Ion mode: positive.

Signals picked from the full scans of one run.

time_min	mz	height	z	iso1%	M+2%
4.50	339.079	2.6e1	-	-	-
4.51	158.002	1.5e1	-	-	-
4.52	597.177	2.2e1	-	-	-
4.52	682.131	5.9e1	-	-	-
4.53	111.982	2.0e1	-	-	-
4.56	701.120	1.3e1	-	-	-
4.58	759.194	4.7e1	-	-	-
4.59	302.205	5.0e1	-	-	-
4.59	789.195	4.1e1	-	-	-
4.59	462.262	3.3e1	-	-	-
4.59	110.017	1.4e1	-	-	-
4.60	316.222	3.3e1	-	-	-
4.60	186.955	3.0e1	-	-	-
4.61	112.013	1.7e1	-	-	-
4.62	401.162	3.7e1	-	-	-
4.63	102.093	2.7e1	-	-	-
4.64	251.090	1.7e1	-	-	-
4.64	683.132	1.5e1	-	-	-
4.64	913.194	1.3e1	-	-	-
4.64	182.982	1.3e1	-	-	-
4.65	577.154	5.8e1	-	-	-
4.65	521.189	3.8e1	-	-	-
4.65	559.150	3.3e1	-	-	-
4.65	193.084	2.4e1	-	-	-
4.66	137.060	5.0e1	-	-	-
4.66	760.212	3.9e1	-	-	-
4.67	756.187	1.6e1	-	-	-
4.68	625.180	3.4e1	-	-	-
4.69	148.048	4.9e1	-	-	-
4.69	609.173	4.9e1	-	-	-
4.69	219.104	2.0e1	-	-	-
4.69	540.243	5.0e1	-	-	-
4.69	289.989	3.9e1	-	-	-
4.69	318.186	3.7e1	-	-	-
4.69	578.162	2.1e1	-	-	-
4.73	832.235	1.6e1	-	-	-
4.74	736.889	1.6e1	-	-	-
4.74	437.997	2.7e1	-	-	-
4.75	186.956	2.8e1	-	-	-
4.76	344.252	4.4e1	-	-	-
